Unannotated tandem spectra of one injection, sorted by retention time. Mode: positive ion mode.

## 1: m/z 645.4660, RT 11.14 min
161.0937 : 16
223.0906 : 8
233.0785 : 11
283.2624 : 21
284.2587 : 11
319.1829 : 11
333.1664 : 30
335.1790 : 9
361.2042 : 10
363.2069 : 8
385.2467 : 9
387.2454 : 12
417.3362 : 8
451.3350 : 8
642.4750 : 21
643.4410 : 24
643.4904 : 37
645.4656 : 100

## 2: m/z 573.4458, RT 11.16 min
109.0973 : 7
111.0812 : 4
119.0872 : 4
120.0167 : 4
127.0714 : 4
195.1369 : 4
259.1310 : 4
261.1439 : 100
262.1472 : 17
269.2551 : 5
287.1656 : 4
289.1800 : 6
303.1964 : 4
337.1031 : 11
411.3629 : 10
459.3617 : 5
571.4570 : 8
573.4498 : 45

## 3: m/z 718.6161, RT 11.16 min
157.1224 : 3
175.1357 : 4
195.1099 : 3
233.1712 : 4
239.1519 : 4
283.2621 : 100
284.2635 : 11
307.2609 : 40
308.2646 : 5
309.2706 : 3
323.2546 : 9
337.1040 : 4
421.3643 : 3
447.2964 : 3
518.3795 : 3
563.3734 : 5
715.5519 : 4
716.5215 : 3

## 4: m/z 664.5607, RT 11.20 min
135.0823 : 7
147.1202 : 5
199.1449 : 6
217.1217 : 5
227.1999 : 100
228.2030 : 14
245.1487 : 6
263.1602 : 7
311.2904 : 13
327.2160 : 5
365.1331 : 9
377.2351 : 7
383.2194 : 8
613.4205 : 5
619.4800 : 6
661.4905 : 8
662.4993 : 8
664.5516 : 36

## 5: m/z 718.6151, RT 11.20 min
107.0834 : 3
117.0905 : 4
133.0870 : 3
177.1157 : 3
183.1066 : 3
239.1454 : 5
245.2242 : 3
283.2621 : 100
284.2635 : 8
307.2611 : 37
308.2636 : 7
323.2547 : 11
367.3547 : 3
421.3517 : 4
563.3741 : 4
679.4623 : 3
715.5612 : 5
716.5506 : 6

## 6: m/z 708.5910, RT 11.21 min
121.1005 : 3
133.0836 : 3
151.1117 : 4
177.1171 : 4
183.1003 : 3
221.1393 : 5
227.1997 : 100
228.2039 : 10
229.2087 : 5
297.1660 : 3
311.2935 : 6
312.2946 : 4
365.1333 : 59
366.1359 : 11
429.2650 : 3
453.3199 : 3
663.9547 : 3
705.5146 : 3

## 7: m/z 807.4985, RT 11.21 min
133.0853 : 1
221.1363 : 2
271.2599 : 2
283.2613 : 4
307.2638 : 5
308.2643 : 1
309.2732 : 2
323.2552 : 2
337.1017 : 30
338.1031 : 6
381.2616 : 7
382.2633 : 2
493.3828 : 100
494.3864 : 32
495.3885 : 8
803.5630 : 2
805.5743 : 2
805.6476 : 2

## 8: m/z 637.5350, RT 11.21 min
90.0667 : 2
135.1147 : 2
143.1049 : 2
183.0996 : 3
201.1631 : 3
249.1423 : 3
281.1746 : 2
283.2628 : 5
284.2663 : 3
312.1997 : 4
325.1965 : 5
337.1423 : 2
365.1296 : 2
483.3810 : 3
634.4956 : 5
635.5199 : 52
635.6328 : 3
637.5338 : 100

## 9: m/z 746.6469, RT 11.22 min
226.9517 : 3
263.2420 : 3
309.2404 : 5
309.2775 : 100
310.2810 : 21
311.2914 : 10
312.2959 : 5
409.2937 : 2
465.3624 : 3
525.8384 : 3
547.4291 : 2
679.4553 : 2
743.5348 : 6
743.6289 : 4
744.1671 : 3
744.5627 : 7
744.8419 : 4
746.6539 : 5

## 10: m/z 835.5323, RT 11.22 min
133.0860 : 4
227.1954 : 3
233.1716 : 4
309.2766 : 8
310.2817 : 7
365.1337 : 86
366.1378 : 18
367.1373 : 3
381.2576 : 6
493.3836 : 100
494.3875 : 36
495.3938 : 7
549.4199 : 3
831.5849 : 3
832.6600 : 3
833.5594 : 5
833.6310 : 4
833.6943 : 4

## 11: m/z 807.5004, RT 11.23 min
177.1252 : 3
283.2616 : 8
284.2640 : 2
307.2598 : 3
309.2777 : 3
311.2896 : 2
323.2542 : 3
337.1021 : 30
338.1037 : 7
381.2610 : 7
382.2627 : 2
493.3835 : 100
494.3866 : 33
495.3901 : 6
496.3930 : 3
750.5748 : 1
805.5517 : 3
805.6502 : 2

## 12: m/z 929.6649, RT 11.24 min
115.0758 : 20
117.0904 : 38
157.1205 : 57
159.1371 : 24
175.1311 : 42
233.1729 : 46
244.1645 : 38
302.2043 : 19
331.2288 : 37
367.2685 : 26
447.2957 : 27
679.4646 : 34
737.5015 : 24
926.6714 : 27
927.1927 : 24
927.6459 : 32
927.6835 : 30
929.6585 : 100

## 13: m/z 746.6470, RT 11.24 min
184.0769 : 2
219.1132 : 3
283.1811 : 4
309.2765 : 100
310.2791 : 19
311.2961 : 10
409.2613 : 3
438.7937 : 3
439.2823 : 3
547.5621 : 2
726.1490 : 3
743.5327 : 4
743.5635 : 3
744.1907 : 3
744.5231 : 3
744.6066 : 3
744.8380 : 9
746.6386 : 8

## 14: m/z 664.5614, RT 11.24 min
125.0924 : 4
181.0885 : 4
201.1640 : 5
226.9477 : 5
227.1987 : 100
228.2016 : 14
249.1061 : 4
263.1640 : 4
267.1605 : 4
312.3017 : 5
365.1318 : 10
383.2224 : 10
409.2442 : 4
660.4675 : 4
661.4540 : 7
661.5020 : 5
661.5405 : 5
664.5602 : 33

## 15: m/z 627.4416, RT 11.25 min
117.0925 : 30
233.1724 : 26
291.2144 : 20
307.2617 : 38
313.1988 : 17
323.2562 : 16
383.3130 : 18
389.2498 : 20
411.3431 : 32
439.3756 : 18
447.2937 : 40
467.3091 : 14
503.3184 : 19
505.3376 : 27
561.3647 : 15
563.3768 : 22
621.4161 : 22
625.4982 : 100

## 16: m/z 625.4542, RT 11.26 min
115.0742 : 59
117.0919 : 85
175.1323 : 100
186.1227 : 48
233.1743 : 45
244.1649 : 37
273.1855 : 56
279.1932 : 35
331.2076 : 35
389.2463 : 59
411.3454 : 69
447.2938 : 76
467.4055 : 42
503.3212 : 38
505.3287 : 98
563.3746 : 62
621.4132 : 57
623.4664 : 93

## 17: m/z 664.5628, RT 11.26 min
135.1186 : 6
145.0991 : 4
215.1379 : 4
227.1982 : 100
227.2294 : 5
228.2020 : 16
251.1242 : 4
283.2630 : 4
295.2564 : 4
311.2950 : 8
312.2897 : 9
315.2544 : 3
325.1938 : 4
345.2084 : 4
383.2192 : 12
661.4635 : 8
661.5274 : 5
662.4637 : 6

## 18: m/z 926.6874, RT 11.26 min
117.0889 : 45
157.1216 : 31
175.1319 : 100
215.1437 : 29
215.1617 : 26
233.1711 : 67
234.1762 : 28
244.1643 : 20
273.1879 : 29
291.2175 : 26
302.7094 : 19
331.2199 : 29
505.3367 : 26
563.3699 : 24
621.4159 : 21
922.0073 : 32
923.0137 : 25
926.6879 : 80

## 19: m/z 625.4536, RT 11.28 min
99.0789 : 35
117.0890 : 60
157.1217 : 44
175.1321 : 42
186.1214 : 53
233.1747 : 69
273.1815 : 29
291.2166 : 29
313.1990 : 39
389.2502 : 36
411.3441 : 79
429.2744 : 31
439.3762 : 35
447.2871 : 100
448.2912 : 29
505.3289 : 69
563.3727 : 42
623.5064 : 60

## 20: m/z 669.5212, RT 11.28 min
107.0878 : 5
123.0832 : 4
227.1992 : 4
231.1694 : 3
323.2586 : 8
383.2200 : 13
385.1954 : 4
385.2283 : 14
386.2408 : 5
387.2505 : 21
388.2518 : 3
389.2267 : 4
415.2807 : 4
599.4601 : 6
666.4893 : 3
666.5773 : 9
667.4937 : 13
669.5238 : 100

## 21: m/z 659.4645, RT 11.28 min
89.0781 : 3
227.2030 : 4
283.2560 : 3
295.2596 : 5
309.2778 : 61
310.2827 : 15
311.2917 : 26
312.2986 : 10
345.2000 : 16
345.2386 : 19
361.2339 : 7
375.2101 : 8
377.3268 : 4
401.2241 : 3
403.2448 : 3
513.3898 : 4
657.5050 : 36
659.4636 : 100

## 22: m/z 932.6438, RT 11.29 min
117.0921 : 18
175.1301 : 26
186.1226 : 20
215.1440 : 23
244.1665 : 22
273.1877 : 28
360.7520 : 19
389.2474 : 16
447.2956 : 18
505.3317 : 26
563.3845 : 17
737.5009 : 20
929.1611 : 76
929.6639 : 92
930.1840 : 48
930.6695 : 45
931.1353 : 18
932.6407 : 100

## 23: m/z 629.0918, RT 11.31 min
233.1735 : 18
283.2626 : 100
307.2621 : 78
309.2788 : 20
369.2361 : 25
383.3188 : 22
389.2516 : 23
411.3440 : 54
447.2882 : 34
505.3325 : 31
563.3768 : 23
621.4138 : 22
622.4205 : 21
625.4997 : 33
626.4953 : 36
627.4547 : 54
627.4933 : 47
629.0919 : 84

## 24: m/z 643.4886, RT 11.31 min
151.1113 : 16
169.1201 : 8
227.1350 : 9
255.2365 : 11
283.2608 : 12
333.1694 : 20
333.2026 : 8
343.2232 : 12
345.2064 : 8
359.2144 : 13
361.1926 : 9
363.2619 : 9
387.2468 : 100
388.2590 : 10
389.2607 : 10
641.4707 : 19
641.5225 : 18
643.4842 : 74

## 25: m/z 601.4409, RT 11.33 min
77.0439 : 10
137.0981 : 10
217.1161 : 11
221.1116 : 10
283.2631 : 13
297.2682 : 24
315.1552 : 47
316.1609 : 15
317.1720 : 47
317.2019 : 20
319.1847 : 100
320.1904 : 15
343.2228 : 18
365.1315 : 22
445.3618 : 45
446.3667 : 10
599.4317 : 40
599.4643 : 56

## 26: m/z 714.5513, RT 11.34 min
175.1333 : 5
228.2028 : 10
283.2619 : 5
295.1169 : 5
301.1795 : 5
307.2596 : 5
323.2553 : 26
359.2869 : 5
401.2335 : 8
402.2294 : 5
429.2589 : 6
431.2336 : 6
441.3160 : 5
493.2538 : 5
710.5726 : 6
711.5352 : 9
712.5254 : 13
714.5555 : 100

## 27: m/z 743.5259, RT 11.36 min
115.0776 : 16
117.0905 : 16
157.1214 : 20
175.1333 : 33
215.1436 : 19
233.1726 : 32
234.1766 : 13
273.1875 : 13
309.2769 : 100
367.2704 : 12
438.7904 : 11
447.2898 : 18
496.8289 : 15
679.4571 : 12
737.4921 : 12
739.5729 : 17
740.6083 : 12
741.5293 : 35

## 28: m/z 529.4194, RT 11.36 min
93.0708 : 8
105.0669 : 8
133.0980 : 8
151.0911 : 7
153.0892 : 12
177.1232 : 7
220.1055 : 8
243.1349 : 100
244.1343 : 17
245.1515 : 55
247.1638 : 7
249.1457 : 11
303.1924 : 7
359.2354 : 7
472.3501 : 8
527.4062 : 35
527.4603 : 11
529.4196 : 32

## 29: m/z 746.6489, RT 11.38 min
133.0833 : 6
187.1088 : 5
233.1733 : 9
309.2761 : 100
310.2807 : 31
311.2927 : 18
350.2156 : 5
397.3780 : 5
438.7828 : 10
439.2915 : 6
443.3525 : 5
447.2895 : 8
496.3298 : 6
621.4193 : 7
737.5007 : 5
743.5553 : 6
744.1581 : 6
744.8351 : 23

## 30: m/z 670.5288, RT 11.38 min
167.1084 : 8
175.2083 : 6
207.1395 : 6
309.2768 : 8
323.2558 : 19
365.1311 : 12
375.2539 : 8
383.2171 : 14
384.2216 : 8
385.2415 : 9
386.2307 : 8
387.2502 : 37
388.2485 : 7
389.2544 : 6
667.4885 : 18
667.5697 : 10
668.4923 : 16
670.5281 : 100

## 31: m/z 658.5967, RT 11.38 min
97.0646 : 6
195.1200 : 8
309.2765 : 100
310.2815 : 31
311.2889 : 26
319.1838 : 8
321.2331 : 7
345.2009 : 20
345.2322 : 21
346.2015 : 6
346.2337 : 7
347.2085 : 8
361.2402 : 9
375.2155 : 8
379.2558 : 8
403.2406 : 7
599.4613 : 7
655.5042 : 13

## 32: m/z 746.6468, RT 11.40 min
133.0855 : 9
183.2121 : 5
233.1698 : 5
309.2780 : 100
310.2828 : 27
311.2919 : 20
409.2620 : 7
438.2885 : 4
438.7922 : 6
465.3707 : 7
467.3007 : 11
506.3296 : 5
525.3433 : 6
583.3801 : 4
743.5495 : 10
744.5167 : 8
744.6055 : 5
744.8463 : 20

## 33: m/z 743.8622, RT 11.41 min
99.0814 : 19
117.0910 : 41
157.1241 : 19
233.1763 : 31
247.8235 : 16
302.2068 : 16
309.2794 : 100
310.2771 : 22
380.2440 : 23
438.2845 : 23
438.7978 : 18
447.2903 : 25
505.3362 : 36
554.8657 : 23
563.3710 : 38
679.4562 : 20
740.5859 : 27
741.5615 : 49

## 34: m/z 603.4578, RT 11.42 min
91.0556 : 8
133.1029 : 19
255.2233 : 9
273.1834 : 10
283.2632 : 15
297.2790 : 14
305.1676 : 11
317.1762 : 47
318.1730 : 13
319.1862 : 100
320.1911 : 22
347.2190 : 12
348.2176 : 9
365.1400 : 21
445.3690 : 8
601.4384 : 25
601.4808 : 43
603.4577 : 59

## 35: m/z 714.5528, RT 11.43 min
107.0868 : 10
167.1042 : 10
207.1685 : 10
299.1631 : 10
323.2664 : 11
399.2120 : 12
401.2262 : 21
403.2419 : 16
427.2400 : 12
429.2569 : 13
469.4209 : 8
710.5906 : 9
711.5060 : 16
711.5836 : 14
712.5077 : 11
712.5717 : 12
712.6069 : 10
714.5510 : 100

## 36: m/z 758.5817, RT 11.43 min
119.0508 : 14
161.0936 : 15
184.0732 : 100
215.1730 : 13
233.1490 : 13
262.2493 : 14
279.2241 : 14
307.2565 : 15
373.1897 : 16
445.2281 : 28
471.2849 : 19
471.3756 : 13
472.3125 : 13
486.2818 : 14
755.5176 : 42
756.5321 : 24
756.5814 : 35
758.5740 : 78

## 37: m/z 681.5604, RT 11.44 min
151.1115 : 4
153.0906 : 5
183.1017 : 5
195.1020 : 3
209.1193 : 4
279.1568 : 5
283.2606 : 5
284.2596 : 6
337.1040 : 34
338.1053 : 9
361.2369 : 10
365.1346 : 95
366.1393 : 13
367.1471 : 5
401.2263 : 9
678.5355 : 3
679.5447 : 27
681.5619 : 100

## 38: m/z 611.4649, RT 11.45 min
123.0857 : 10
132.9937 : 10
151.0731 : 10
151.1107 : 23
301.1736 : 13
309.2791 : 31
311.1936 : 10
327.1890 : 100
328.1901 : 23
328.2414 : 10
329.2048 : 70
330.2130 : 16
357.2435 : 11
457.3648 : 39
608.5310 : 13
609.3466 : 10
609.5395 : 21
611.4678 : 82

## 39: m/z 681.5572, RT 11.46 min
139.0714 : 3
183.1001 : 4
209.1177 : 3
267.1561 : 3
283.2648 : 4
284.2645 : 4
337.1029 : 25
338.1040 : 8
361.2307 : 6
362.2370 : 3
365.1337 : 72
366.1375 : 20
367.1427 : 5
399.2177 : 3
401.2268 : 21
678.5300 : 4
679.5446 : 11
681.5612 : 100

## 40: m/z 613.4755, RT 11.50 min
95.0837 : 5
109.1057 : 6
157.0988 : 5
267.2691 : 6
299.1579 : 10
303.1641 : 7
309.2743 : 28
310.2811 : 6
311.2946 : 24
317.1714 : 5
319.1858 : 13
327.2041 : 9
328.1954 : 16
329.2086 : 100
330.2091 : 26
471.3702 : 6
611.4618 : 18
613.4830 : 44

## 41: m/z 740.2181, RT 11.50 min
115.0767 : 33
117.0909 : 42
157.1203 : 19
175.1331 : 100
186.1185 : 22
233.1725 : 90
291.2142 : 23
389.2524 : 39
447.2885 : 21
467.8031 : 22
505.3325 : 20
563.3787 : 26
621.4173 : 17
679.4625 : 21
737.5014 : 28
737.5891 : 19
738.4951 : 18
738.6080 : 18

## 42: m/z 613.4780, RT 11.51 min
109.0676 : 8
149.1336 : 10
247.2071 : 8
299.1649 : 17
307.2674 : 9
309.2811 : 32
310.2860 : 8
311.2922 : 32
319.1831 : 23
327.1889 : 17
327.2270 : 9
329.2066 : 100
330.2124 : 19
331.2232 : 11
359.2411 : 8
525.4568 : 8
611.4675 : 31
613.4780 : 36

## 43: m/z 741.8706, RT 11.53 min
117.0905 : 73
157.1212 : 62
175.1307 : 84
186.1214 : 29
215.1617 : 22
233.1745 : 100
291.2151 : 25
309.2791 : 32
389.2446 : 27
447.2910 : 47
467.3016 : 28
505.3351 : 38
621.4128 : 27
622.4112 : 24
679.4590 : 28
737.4968 : 32
739.5247 : 21
739.5812 : 47

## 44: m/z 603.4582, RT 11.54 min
95.0500 : 4
151.1096 : 4
211.1507 : 4
245.1674 : 5
255.2323 : 8
289.1411 : 4
291.1536 : 11
297.2797 : 5
305.1688 : 8
317.1648 : 5
318.1702 : 4
319.1872 : 100
320.1902 : 18
321.1820 : 6
345.2253 : 7
365.1296 : 6
601.4742 : 20
603.4609 : 33

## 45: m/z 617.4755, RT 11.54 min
227.1993 : 100
228.2005 : 4
304.1533 : 2
307.1887 : 6
309.2763 : 8
311.2920 : 12
312.3002 : 2
319.1855 : 22
320.1891 : 2
330.2107 : 3
331.2283 : 2
472.3804 : 2
529.4252 : 2
614.4706 : 2
615.4395 : 3
615.4855 : 5
615.5896 : 2
617.4772 : 8

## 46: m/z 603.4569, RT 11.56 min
93.0692 : 2
179.1082 : 2
251.1278 : 2
261.1099 : 2
283.2641 : 2
291.1486 : 3
305.1680 : 2
317.1680 : 12
318.1714 : 5
319.1874 : 100
320.1890 : 18
321.1893 : 4
337.1094 : 2
347.2253 : 3
348.2226 : 2
365.1390 : 5
601.4723 : 11
603.4550 : 22

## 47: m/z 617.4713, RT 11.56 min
161.0916 : 2
187.1468 : 2
211.1339 : 2
227.1994 : 100
228.2012 : 4
283.2561 : 3
303.1579 : 3
307.1495 : 2
307.1832 : 10
309.2752 : 9
310.2948 : 3
311.2936 : 9
312.2965 : 3
319.1871 : 16
355.2807 : 4
471.3776 : 6
615.4608 : 3
617.4693 : 9

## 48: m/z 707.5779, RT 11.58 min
93.0721 : 3
100.1115 : 3
109.1003 : 4
135.0770 : 3
141.0869 : 3
149.1308 : 3
227.1988 : 28
228.1993 : 6
309.2791 : 10
310.2784 : 11
311.2918 : 20
312.2948 : 6
365.1360 : 70
366.0975 : 3
366.1350 : 16
704.5025 : 3
705.5302 : 6
707.5786 : 100

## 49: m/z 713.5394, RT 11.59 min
228.2054 : 21
233.0787 : 11
362.2557 : 12
401.2342 : 30
403.2095 : 12
403.2474 : 40
427.2458 : 46
429.2591 : 40
431.2744 : 21
437.3275 : 10
643.4889 : 13
709.5967 : 14
710.5362 : 23
710.5936 : 49
711.5099 : 41
711.5508 : 55
711.5883 : 31
713.5488 : 100

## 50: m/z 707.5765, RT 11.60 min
108.0894 : 3
119.0899 : 2
165.0906 : 5
227.1988 : 24
228.2020 : 8
261.1786 : 3
263.2400 : 2
309.2722 : 4
310.2783 : 7
311.2891 : 12
312.2930 : 4
337.1045 : 3
345.2462 : 2
365.1330 : 67
366.1389 : 15
453.2941 : 3
705.5170 : 6
707.5778 : 100

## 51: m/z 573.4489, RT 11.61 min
131.0812 : 7
157.0842 : 4
227.1996 : 100
228.2043 : 11
233.1064 : 6
255.2263 : 5
261.1447 : 29
285.1768 : 4
287.1598 : 4
289.1749 : 5
291.1911 : 31
317.2044 : 7
336.9833 : 5
337.0963 : 5
475.3708 : 4
571.1739 : 4
571.4324 : 7
573.4554 : 8

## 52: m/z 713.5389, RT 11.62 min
121.0995 : 10
228.2086 : 19
333.1928 : 12
375.2402 : 11
401.2341 : 55
403.2480 : 28
427.2433 : 17
427.2749 : 10
428.2387 : 11
429.2582 : 62
430.2637 : 14
430.3000 : 13
455.3097 : 20
709.5792 : 17
710.6034 : 20
711.5461 : 38
711.6017 : 14
713.5345 : 100

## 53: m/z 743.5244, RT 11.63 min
115.0761 : 39
117.0896 : 100
157.1216 : 65
175.1315 : 75
186.1243 : 29
215.1427 : 29
233.1739 : 70
291.2139 : 29
309.2747 : 56
380.2431 : 28
447.2970 : 45
467.3037 : 45
505.3320 : 56
563.3729 : 52
621.4124 : 42
679.4584 : 47
737.4941 : 50
741.5723 : 57

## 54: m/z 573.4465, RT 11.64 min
95.0799 : 6
195.1360 : 6
227.2004 : 100
228.1984 : 11
231.0958 : 6
259.1242 : 5
261.1458 : 40
262.1462 : 8
286.1846 : 5
287.1616 : 5
291.1910 : 12
292.1924 : 5
319.2279 : 9
337.0987 : 11
365.1407 : 8
570.4620 : 9
571.4785 : 6
573.4470 : 20

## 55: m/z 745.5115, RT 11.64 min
117.0923 : 28
157.1045 : 39
157.1193 : 47
186.1212 : 37
233.1754 : 67
309.2775 : 100
310.2820 : 28
389.2488 : 29
409.2625 : 31
438.2806 : 27
447.2867 : 43
467.3052 : 28
496.3304 : 30
621.4158 : 49
679.4563 : 29
737.5008 : 43
743.5585 : 46
745.5051 : 100

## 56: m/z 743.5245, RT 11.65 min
115.0732 : 53
117.0911 : 100
157.1196 : 45
175.1326 : 90
186.1231 : 61
215.1432 : 48
233.1753 : 75
309.2765 : 52
389.2478 : 45
438.2853 : 47
447.2921 : 75
505.3321 : 40
563.3722 : 56
621.4185 : 41
679.4565 : 61
680.4620 : 40
737.5022 : 70
738.5021 : 47

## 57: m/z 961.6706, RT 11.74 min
117.0905 : 17
157.1224 : 23
175.1299 : 57
215.1440 : 18
233.1727 : 30
389.2578 : 17
447.2915 : 26
505.3387 : 23
563.3782 : 22
621.4210 : 23
679.4579 : 24
737.4991 : 23
795.5422 : 25
958.1813 : 41
958.6898 : 100
959.1875 : 37
959.6826 : 26
961.6655 : 64

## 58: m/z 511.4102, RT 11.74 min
91.0546 : 2
107.0859 : 2
121.1067 : 3
131.0855 : 2
145.0992 : 2
147.1203 : 2
165.1568 : 2
178.1255 : 2
179.1387 : 2
193.0676 : 2
227.1402 : 100
228.1422 : 17
240.2669 : 2
275.1220 : 2
296.2995 : 2
307.2685 : 4
422.4744 : 7
511.4102 : 53

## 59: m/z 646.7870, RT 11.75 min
117.0913 : 50
175.1299 : 80
215.1435 : 28
233.1754 : 82
244.1600 : 38
291.2121 : 55
331.2170 : 34
337.1074 : 77
389.2525 : 48
409.2681 : 36
447.2888 : 100
448.2908 : 30
505.3322 : 60
563.3749 : 82
621.4117 : 55
622.4172 : 48
643.4952 : 37
644.4991 : 31

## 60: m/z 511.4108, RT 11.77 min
91.0562 : 3
105.0704 : 3
121.0992 : 2
122.1062 : 2
195.9702 : 1
227.1395 : 100
228.1439 : 9
240.2679 : 3
265.9160 : 1
307.2593 : 1
422.4819 : 1
511.4117 : 40

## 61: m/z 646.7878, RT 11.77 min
115.0766 : 40
117.0909 : 69
175.1339 : 49
186.1233 : 29
215.1421 : 35
233.1723 : 31
273.1800 : 20
291.2167 : 27
331.2086 : 32
337.1033 : 43
389.2436 : 49
390.2538 : 18
447.2942 : 47
467.3024 : 19
505.3340 : 100
511.4134 : 24
563.3785 : 62
621.4191 : 64

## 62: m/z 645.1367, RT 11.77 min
115.0739 : 54
117.0924 : 71
157.1226 : 43
175.1318 : 100
186.1239 : 41
233.1769 : 77
273.1833 : 31
291.2175 : 32
331.2115 : 48
371.2409 : 34
389.2477 : 67
447.2892 : 81
467.3096 : 48
505.3323 : 93
563.3769 : 39
564.3727 : 33
621.4173 : 75
643.4912 : 57

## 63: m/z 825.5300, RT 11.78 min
151.1138 : 8
226.9519 : 9
227.1395 : 19
255.2331 : 25
256.2335 : 21
297.2706 : 6
337.1015 : 96
338.1067 : 49
339.1106 : 9
411.3642 : 9
412.3637 : 18
467.3834 : 8
511.4119 : 100
512.4204 : 35
567.4261 : 6
821.6256 : 7
823.6362 : 11
823.6687 : 13

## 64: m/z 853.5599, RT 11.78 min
113.0581 : 3
117.0924 : 4
227.1354 : 4
227.1655 : 3
233.1743 : 3
337.1048 : 7
365.1349 : 100
366.1369 : 20
409.2648 : 3
413.3781 : 3
511.4124 : 45
512.4125 : 9
538.4415 : 3
666.4116 : 3
849.6940 : 5
850.6934 : 6
851.6069 : 5
851.6694 : 5

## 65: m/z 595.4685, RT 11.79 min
133.1037 : 2
135.1163 : 3
141.0655 : 2
160.0864 : 4
197.1418 : 3
199.1485 : 2
239.2442 : 2
283.1238 : 3
309.2781 : 3
311.1973 : 69
312.2003 : 9
313.2197 : 6
411.3648 : 3
457.3591 : 2
538.5927 : 3
593.5107 : 100
593.5926 : 4
595.4645 : 46

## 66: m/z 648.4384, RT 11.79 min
117.0905 : 11
175.1322 : 12
233.1759 : 12
337.1037 : 100
338.1074 : 11
371.2403 : 8
389.2475 : 14
438.2823 : 9
438.7892 : 8
447.2901 : 16
448.2926 : 9
503.3211 : 7
505.3347 : 14
506.3355 : 8
563.3770 : 13
621.4185 : 12
645.5130 : 11
648.4395 : 56

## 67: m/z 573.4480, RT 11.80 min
193.1214 : 3
227.1991 : 100
228.1996 : 9
233.0771 : 4
233.1130 : 44
234.1189 : 6
235.1201 : 5
255.2299 : 4
261.1460 : 13
262.1503 : 5
275.1488 : 4
286.1829 : 5
291.1921 : 23
337.1115 : 6
338.1231 : 4
365.1434 : 4
443.3568 : 9
573.4485 : 66

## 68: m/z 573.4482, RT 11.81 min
90.9769 : 4
109.0694 : 3
151.1059 : 4
227.2000 : 100
228.2038 : 10
233.0837 : 5
233.1141 : 20
234.1213 : 5
235.1251 : 5
261.1110 : 5
261.1423 : 9
263.1592 : 9
287.1527 : 6
287.1968 : 3
291.1956 : 20
337.1047 : 8
443.3584 : 6
573.4500 : 48

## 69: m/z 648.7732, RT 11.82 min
117.0922 : 9
157.1205 : 7
175.1317 : 8
186.1217 : 8
233.1737 : 13
337.1040 : 100
338.1075 : 13
380.2433 : 8
389.2484 : 11
438.7861 : 10
447.2897 : 13
496.3248 : 9
505.3356 : 14
563.3787 : 12
621.4163 : 24
622.4164 : 8
646.5038 : 7
648.7777 : 40

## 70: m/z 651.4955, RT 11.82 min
109.1005 : 2
151.1124 : 2
177.1209 : 2
226.9596 : 2
337.1026 : 100
338.1055 : 25
367.2236 : 18
368.2265 : 2
447.2859 : 2
634.5966 : 3
648.1079 : 13
648.3389 : 2
648.4416 : 31
648.7704 : 20
649.1075 : 13
649.4524 : 8
649.5466 : 3
651.5023 : 11

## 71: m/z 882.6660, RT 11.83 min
99.0425 : 9
171.1382 : 9
226.9497 : 21
259.1436 : 8
288.2042 : 10
337.1080 : 11
438.7803 : 9
443.3583 : 9
525.8569 : 9
568.4351 : 9
571.4816 : 9
583.8947 : 13
663.5726 : 8
765.6008 : 12
879.6566 : 14
880.6337 : 15
880.6967 : 14
882.6635 : 100

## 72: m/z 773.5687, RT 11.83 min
117.0874 : 7
123.1167 : 11
262.2621 : 7
307.2687 : 8
335.2148 : 7
355.0642 : 12
365.1334 : 23
395.3653 : 11
486.2876 : 7
487.2932 : 15
515.3707 : 9
697.5305 : 9
704.6083 : 8
769.5801 : 10
770.5338 : 12
770.5929 : 17
771.5908 : 38
773.5714 : 100

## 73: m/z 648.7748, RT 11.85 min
117.0908 : 12
175.1339 : 12
186.1229 : 10
233.1729 : 9
313.1933 : 10
337.1039 : 100
338.1093 : 11
367.2211 : 14
371.2376 : 8
380.2415 : 7
389.2491 : 17
409.2680 : 8
447.2896 : 21
467.3069 : 12
505.3402 : 13
563.3815 : 15
621.4182 : 12
648.7769 : 25

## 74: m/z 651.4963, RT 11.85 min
221.1528 : 3
261.2209 : 4
278.2490 : 4
337.1035 : 100
338.1060 : 28
339.1091 : 3
367.2226 : 21
368.2300 : 10
395.2580 : 5
397.2862 : 3
648.1103 : 13
648.1962 : 4
648.4419 : 36
648.7733 : 23
649.1067 : 14
649.4384 : 6
649.5334 : 4
651.4885 : 10

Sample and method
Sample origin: Homo sapiens
MS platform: maXis
Study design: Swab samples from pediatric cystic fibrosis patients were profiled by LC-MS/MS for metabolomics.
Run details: method: maXis LC-MS/MS; clinical group: pediatric cystic fibrosis
Dataset: Pediatric CF samples
MassIVE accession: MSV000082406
